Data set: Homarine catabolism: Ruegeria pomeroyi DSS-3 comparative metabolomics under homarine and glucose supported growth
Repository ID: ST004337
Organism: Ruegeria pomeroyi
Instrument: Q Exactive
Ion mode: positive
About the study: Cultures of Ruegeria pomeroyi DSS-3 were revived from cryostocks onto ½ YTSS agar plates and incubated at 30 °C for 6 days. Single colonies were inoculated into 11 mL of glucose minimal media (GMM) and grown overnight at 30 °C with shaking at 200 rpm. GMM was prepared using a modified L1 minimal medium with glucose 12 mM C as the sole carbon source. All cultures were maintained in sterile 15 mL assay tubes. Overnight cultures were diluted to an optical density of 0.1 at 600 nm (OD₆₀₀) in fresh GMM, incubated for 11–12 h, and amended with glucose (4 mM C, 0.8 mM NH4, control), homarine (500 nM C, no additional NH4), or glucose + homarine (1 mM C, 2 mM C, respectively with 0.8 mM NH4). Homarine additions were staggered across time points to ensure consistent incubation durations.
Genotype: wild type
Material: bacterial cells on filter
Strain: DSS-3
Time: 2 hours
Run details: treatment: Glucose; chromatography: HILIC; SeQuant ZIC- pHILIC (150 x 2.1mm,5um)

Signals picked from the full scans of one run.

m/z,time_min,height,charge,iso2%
131.0472,11.70,3.0e5,-,-
102.0554,11.72,1.3e7,1,-
60.0582,11.72,3.0e5,-,-
172.0604,11.72,2.5e5,-,-
359.1481,11.72,2.0e5,-,-
83.0610,11.73,2.0e6,-,-
92.0374,11.73,7.3e5,-,-
148.0271,11.73,2.6e5,-,-
219.0976,11.78,2.4e6,1,-
502.2171,11.81,6.6e5,-,-
339.0651,11.81,2.1e5,-,-
90.0555,11.83,9.5e5,-,-
393.1196,11.84,8.4e5,-,-
371.1869,11.88,2.1e5,-,-
377.1457,11.89,6.6e6,-,-
372.1903,11.89,1.5e6,-,-
376.1423,11.89,9.1e5,-,-
62.0608,11.91,8.6e5,-,-
346.0094,11.91,4.6e5,1,-
76.0400,11.91,2.3e5,-,-
141.1135,11.94,3.3e5,-,-
97.0765,11.94,3.2e5,-,-
98.0717,11.94,2.9e5,-,-
111.0920,11.94,2.1e5,-,-
97.0765,12.04,2.3e5,-,-
87.0923,12.04,2.0e5,-,-
134.0449,12.05,1.3e6,1,-
178.0087,12.08,2.9e5,1,-
276.1191,12.20,1.6e6,1,2
298.1010,12.22,3.9e5,1,-
205.0820,12.22,2.1e5,1,-
167.0230,12.32,1.9e5,-,-
134.0813,12.35,5.1e5,1,-
173.0307,12.43,3.5e5,-,-
190.9927,12.49,2.8e5,-,-
64.0165,12.52,2.3e5,-,-
277.1394,12.55,5.8e5,1,2
399.1444,12.67,9.1e5,1,5
377.1457,12.72,1.6e6,1,3
372.1903,12.72,6.8e5,-,-
376.1423,12.72,2.3e5,-,-
118.0654,12.75,4.0e5,-,-
118.0654,12.87,3.6e5,-,-
118.0654,13.02,3.6e5,-,-
64.0165,13.10,2.2e5,-,-
128.9537,13.32,4.8e5,-,-
118.0654,13.50,3.8e5,-,-
118.0654,13.58,4.4e5,-,-
87.0923,13.58,2.8e5,-,-
156.9907,13.58,2.5e5,-,-
97.0765,13.58,2.2e5,-,-
369.0505,13.61,3.4e5,1,-
142.9386,13.98,2.1e5,-,-
118.0654,14.02,4.3e5,-,-
669.0792,14.07,2.7e5,1,52
613.1592,14.09,1.1e6,1,10
277.1030,14.09,5.5e5,1,-
711.1268,14.18,2.5e5,-,-
244.0237,14.21,3.7e5,-,-
60.0582,14.21,2.1e5,-,-
248.0216,14.23,3.9e6,1,9
363.0154,14.23,1.3e6,-,-
230.9951,14.23,1.0e6,-,-
593.0035,14.23,1.0e6,1,22
478.0096,14.23,9.1e5,1,18
707.9975,14.23,5.7e5,1,28
137.9832,14.23,2.7e5,-,-
822.9915,14.23,2.2e5,1,34
133.0278,14.24,7.8e6,1,5
83.0610,14.27,2.9e6,1,-
260.0012,14.31,2.3e5,-,-
142.9386,14.47,2.2e5,-,-
144.9822,14.52,2.1e6,-,-
87.0923,14.52,1.8e6,-,-
101.0714,14.52,1.3e6,-,-
148.0605,14.52,1.1e6,1,-
141.1135,14.52,9.9e5,-,-
146.9804,14.52,9.6e5,1,-
73.0767,14.52,6.3e5,-,-
133.0279,14.52,5.5e5,-,-
215.0810,14.52,4.8e5,-,-
98.0718,14.52,4.0e5,-,-
69.0455,14.52,4.0e5,-,-
97.0765,14.52,3.7e5,-,-
75.0560,14.52,3.5e5,-,-
119.0898,14.52,3.4e5,1,-
60.0582,14.52,3.2e5,-,-
103.0870,14.52,2.9e5,-,-
130.0500,14.52,2.8e5,-,-
102.0667,14.52,2.6e5,-,-
117.0662,14.52,2.4e5,-,-
89.0715,14.52,2.3e5,-,-
85.0766,14.52,2.1e5,-,-
111.0920,14.52,2.0e5,-,-
104.0710,14.67,8.0e5,-,-
87.0923,14.80,3.3e5,-,-
156.9907,14.80,3.0e5,-,-
87.0923,14.97,7.6e5,-,-
101.0714,14.97,5.3e5,-,-
118.0654,14.97,4.6e5,-,-
141.1135,14.97,4.5e5,-,-
156.9908,14.97,2.7e5,-,-
73.0768,14.97,2.0e5,-,-
118.0654,15.24,4.0e5,-,-
118.0654,15.32,4.4e5,-,-
147.0997,15.32,3.6e5,-,-
148.1059,15.37,4.2e6,1,-
165.1325,15.39,1.1e6,-,-
62.0608,15.47,6.5e5,-,-
118.0654,15.47,4.3e5,-,-
114.0917,15.56,2.4e5,-,-
118.0654,15.69,5.3e5,-,-
118.0654,16.04,4.0e5,-,-
118.0654,16.16,4.1e5,-,-
118.0654,16.31,4.0e5,-,-
60.0582,16.34,2.2e5,-,-
114.0917,16.42,2.5e5,-,-
118.0654,16.45,4.2e5,-,-
114.0916,16.61,2.3e5,-,-
118.0654,16.80,4.9e5,-,-
60.0582,16.80,2.6e5,-,-
118.0654,16.87,5.0e5,-,-
157.0739,17.18,4.0e5,-,-
128.9536,17.22,3.7e5,-,-
92.0374,17.31,2.5e5,-,-
118.0654,17.58,5.3e5,-,-
64.0165,17.61,2.1e5,-,-
60.0645,17.63,1.1e6,-,-
60.0582,17.69,2.7e5,-,-
60.0582,17.93,2.5e5,-,-
60.0582,18.23,2.5e5,-,-
118.0654,18.37,4.4e5,-,-
92.0374,18.41,2.1e5,-,-
125.0381,18.55,2.0e5,-,-
118.0654,18.79,4.4e5,-,-
118.0654,19.04,4.2e5,-,-
118.0654,19.11,4.2e5,-,-
60.0582,19.20,2.4e5,-,-
60.0582,19.33,2.4e5,-,-
60.0582,19.41,2.3e5,-,-
147.1128,19.49,4.7e5,-,-
130.0864,19.52,2.4e5,1,-
118.0654,19.54,4.2e5,-,-
118.0654,19.74,4.3e5,-,-
114.0916,20.13,2.7e5,-,-
60.0582,20.21,2.2e5,-,-
118.0654,20.22,4.8e5,-,-
92.0374,20.22,1.9e5,-,-
60.0582,20.38,2.4e5,-,-
114.0916,20.41,2.8e5,-,-
114.0916,20.49,2.7e5,-,-
175.1190,20.51,3.1e6,1,-
60.0582,20.52,2.3e5,-,-
118.0654,20.54,5.1e5,-,-
92.0374,20.55,2.0e5,-,-
60.0582,20.58,2.6e5,-,-
185.1272,20.60,4.9e6,1,1
184.1239,20.62,2.1e5,-,-
101.0714,20.85,1.9e5,-,-
118.0654,20.90,7.9e5,-,-
60.0582,21.04,2.5e5,-,-
60.0582,21.10,2.4e5,-,-
114.0916,21.15,3.1e5,-,-
60.0582,21.48,2.3e5,-,-
60.0582,21.86,2.1e5,-,-
118.0654,22.24,5.3e5,-,-
60.0582,22.24,2.1e5,-,-
60.0582,22.37,2.2e5,-,-
118.0654,22.72,5.3e5,-,-
60.0582,22.92,2.1e5,-,-
164.0669,23.13,2.7e6,1,14
139.0179,23.13,1.7e6,-,-
180.0444,23.13,8.4e5,1,-
165.0673,23.13,2.8e5,-,-
197.0085,23.13,2.5e5,-,-
60.0582,23.13,2.1e5,-,-
122.0065,23.16,2.4e5,1,-
123.0405,23.22,2.2e6,-,-
118.0654,23.24,7.8e5,-,-
124.0413,23.33,2.9e5,-,-
85.0766,23.46,3.0e5,-,-
143.0396,23.49,3.0e5,-,-
114.0916,23.58,3.3e5,-,-
114.0916,23.66,3.4e5,-,-
98.0717,23.68,2.5e5,-,-
114.0916,23.71,3.8e5,-,-
103.0870,23.80,7.5e5,-,-
125.0381,23.94,3.5e5,-,-
182.0775,23.96,6.1e5,-,-
76.0400,24.10,3.7e5,-,-
99.0557,24.10,3.0e5,-,-
113.0713,24.12,3.2e5,-,-
114.0665,24.13,2.3e5,-,-
117.0661,24.13,2.0e5,-,-
114.0916,24.15,4.3e5,-,-
97.9918,24.16,1.1e6,-,-
118.0654,24.16,9.2e5,-,-
97.0765,24.16,2.7e5,-,-
100.0248,24.19,4.2e5,-,-
87.0923,24.25,5.3e5,-,-
